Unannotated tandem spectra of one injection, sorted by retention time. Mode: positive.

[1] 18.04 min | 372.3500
vs [above 60% of base peak]: [354.3656 355.3120 356.1045]
m [5-25%]: [98.1274 227.2267 228.1574 229.1378 283.2676 284.0557 309.2301 312.2639 316.2595 336.3609 337.3692]

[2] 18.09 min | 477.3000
vs [above 60% of base peak]: [421.3021]
s [25-60%]: [420.3418]
m [5-25%]: [365.2239 419.4508 459.4362 460.2733]
w [below 5%]: [364.2418]

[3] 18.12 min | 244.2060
vs [above 60% of base peak]: [209.2042 226.2130 227.2042]
w [below 5%]: [227.9678]

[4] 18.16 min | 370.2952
vs [above 60% of base peak]: [352.4108]
s [25-60%]: [227.1456 353.3219]

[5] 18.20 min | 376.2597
vs [above 60% of base peak]: [358.2848]
s [25-60%]: [293.2652 341.2328 359.1694]
m [5-25%]: [97.0906 157.0355 222.2607 265.0864 292.2268 302.2222 313.2536 316.1351 318.1695 320.2839 330.3845 331.3789 332.2755 334.2964 340.2672]
w [below 5%]: [169.0243 275.1016 291.2914 360.2097]

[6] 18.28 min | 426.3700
vs [above 60% of base peak]: [398.2913 408.3256 409.3385]
s [25-60%]: [126.0508 326.7233 368.4042]
m [5-25%]: [324.3016 352.2759 366.3585 370.2420 380.3933 390.4146 391.4525 394.4349 418.0357]
w [below 5%]: [367.3439]

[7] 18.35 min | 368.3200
vs [above 60% of base peak]: [350.3285 351.3011]
s [25-60%]: [226.1769 228.1772]
m [5-25%]: [211.1301 225.1857 242.2164 333.3048]
w [below 5%]: [351.9997]

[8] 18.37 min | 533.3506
vs [above 60% of base peak]: [515.4212]
s [25-60%]: [477.3239 516.5361]
m [5-25%]: [199.2223 215.1440 255.2751 313.3421 323.2364 331.2133 392.6507 393.3201 407.2360 419.3165 421.4426 436.9087 445.1405 453.6857 454.4843 469.8622 473.4329 474.4567 475.4184 497.5504 498.4295 505.4866 514.4367 523.8210 525.0511]

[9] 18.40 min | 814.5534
vs [above 60% of base peak]: [797.6393]
m [5-25%]: [255.2366 629.6686 796.8687]

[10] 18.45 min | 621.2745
vs [above 60% of base peak]: [565.2100 621.2723]
m [5-25%]: [377.0545 433.1168 509.1477]

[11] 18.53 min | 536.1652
vs [above 60% of base peak]: [299.0616]
s [25-60%]: [149.0447 281.0509 415.0361]
m [5-25%]: [167.0553 221.0838 223.0633 239.0945 341.0174 344.9760 359.0283]
w [below 5%]: [326.9655]

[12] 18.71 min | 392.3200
vs [above 60% of base peak]: [392.3159]
m [5-25%]: [128.1070 156.1382 308.1967]
w [below 5%]: [98.0965 114.0914 115.0992 116.1069 130.0862 131.0941 132.1018 136.0523 142.1226 172.1328 207.1123 261.2210 266.1749 294.3152 322.1881 374.2433 374.3049]

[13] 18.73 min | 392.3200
vs [above 60% of base peak]: [374.3430]
m [5-25%]: [149.1314 156.1770 266.2156 280.2602 308.2567 322.3253 373.3964 375.2236]

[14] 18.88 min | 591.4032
vs [above 60% of base peak]: [533.3509 573.4236 574.5403]
s [25-60%]: [479.4002]
m [5-25%]: [359.2978 363.2693 367.2885 403.3911 452.5468 456.5233 459.4115 461.4653 478.4851 489.3849 497.3805 504.5123 515.1612 529.4673 530.7635 531.6046 534.3090 535.4371 545.4495 547.3833 555.5562 575.3240 580.3104 582.5528]

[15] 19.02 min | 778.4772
vs [above 60% of base peak]: [156.9697 270.9927 729.4012]
s [25-60%]: [761.5935]
m [5-25%]: [229.1238 343.2904 385.1246 457.3713 499.4173 511.3330 573.4811 593.6425 687.5688 760.6320]
w [below 5%]: [613.4131 615.5250 727.8868]

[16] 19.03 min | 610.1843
vs [above 60% of base peak]: [355.0695]
s [25-60%]: [221.0839 285.0094]
m [5-25%]: [149.0447 167.0552 239.0945 281.0509 299.0615 400.9843 415.0361 418.9950]
w [below 5%]: [184.0731 344.9760]

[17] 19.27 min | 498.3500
vs [above 60% of base peak]: [480.4078]
m [5-25%]: [184.0633 185.0249 441.3517 442.2597 479.4129 498.3483]
w [below 5%]: [104.0947 186.0193 478.3744 481.3264]

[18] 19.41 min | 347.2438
vs [above 60% of base peak]: [291.1540]
s [25-60%]: [329.2599]
m [5-25%]: [235.0830 319.3131 330.2484]

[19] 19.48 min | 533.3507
vs [above 60% of base peak]: [392.3965 515.5106]
s [25-60%]: [473.4714 516.5910]
m [5-25%]: [185.1320 265.2828 277.3215 376.3421 391.4095 403.4848 405.3772 413.8659 421.5116 443.3918 446.3914 459.4057 460.3700 470.5182 474.9604 475.5631 477.4508 483.5338 487.4818 489.3609 501.4731 514.5635 522.5232 524.9991]

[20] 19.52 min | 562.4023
vs [above 60% of base peak]: [544.5795]
s [25-60%]: [450.5222 543.5892 545.4695]
m [5-25%]: [417.3847 418.2882 427.3164 429.3354 432.4232 448.5400 449.5401 457.4957 466.8331 475.4944 476.4566 486.4899 489.3811 502.3169 503.4558 504.3589 506.3861 509.3169 516.5035 526.5027 527.3679 530.4813 550.5720 553.3040]

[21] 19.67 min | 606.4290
vs [above 60% of base peak]: [493.5146 494.5094 588.5800]
s [25-60%]: [551.3677 589.5590 594.8240]
m [5-25%]: [184.0791 227.2541 266.2104 267.3159 310.2919 321.3560 354.3059 380.4066 381.3882 420.4448 466.6510 467.5425 492.5952 532.6072 546.4785 548.5649 549.7141 570.5748 574.4947 587.7184 595.8569 598.1032]

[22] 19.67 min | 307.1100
vs [above 60% of base peak]: [251.0466]
m [5-25%]: [307.1093]

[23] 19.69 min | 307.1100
vs [above 60% of base peak]: [251.0696]
m [5-25%]: [289.2968]

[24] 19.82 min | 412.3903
vs [above 60% of base peak]: [394.3741]
s [25-60%]: [395.3164]
m [5-25%]: [271.2070 272.1866 283.2411 289.2523 290.2644 299.2540 306.2350 310.3360 333.1754 352.3004 353.2821 354.2163 356.2592 366.0656 367.3779 376.3522 377.2903 380.3884 393.4248]
w [below 5%]: [324.1174 349.3105 370.1624 382.4113]

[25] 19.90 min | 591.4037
vs [above 60% of base peak]: [533.3968 573.4869 574.4694]
m [5-25%]: [394.4222 419.5162 420.4143 436.5271 461.3082 478.4458 479.3828 504.4614 518.5589 529.7248 531.4687 532.4382 545.4498 555.4693 559.4027 580.1538 582.5485]
w [below 5%]: [227.1722 295.2705 309.2287 437.4305 459.4042 477.5236 503.5107 515.6696]

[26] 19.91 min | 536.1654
vs [above 60% of base peak]: [299.0615]
s [25-60%]: [149.0447 281.0508 415.0360]
m [5-25%]: [167.0552 221.0838 223.0632 239.0943 341.0175 344.9758 359.0282]
w [below 5%]: [326.9649]

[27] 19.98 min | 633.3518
vs [above 60% of base peak]: [216.1227 419.2304 633.3506]
s [25-60%]: [123.1168]
m [5-25%]: [100.0757 136.0523 218.1303 383.2536 570.3505 597.3736]
w [below 5%]: [176.0916 242.1383 539.3317]

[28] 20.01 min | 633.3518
vs [above 60% of base peak]: [597.4752]
s [25-60%]: [419.2460]
m [5-25%]: [216.1017 383.2908 567.4365]

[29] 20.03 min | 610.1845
vs [above 60% of base peak]: [355.0699]
s [25-60%]: [221.0841 285.0096]
m [5-25%]: [149.0449 184.0733 239.0947 281.0511 299.0617 400.9849 415.0365 418.9951]
w [below 5%]: [167.0554 344.9767]

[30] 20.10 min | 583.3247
vs [above 60% of base peak]: [565.4067]
s [25-60%]: [341.3331]
m [5-25%]: [442.3678 523.3793 525.4846 527.3295 564.6207 566.5454]

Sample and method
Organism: Homo sapiens
Mass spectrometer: LTQ Orbitrap Velos
Method: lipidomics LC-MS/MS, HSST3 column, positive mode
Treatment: mock infection (control)
Material: primary lung fibroblasts
Time: 36 h
Project: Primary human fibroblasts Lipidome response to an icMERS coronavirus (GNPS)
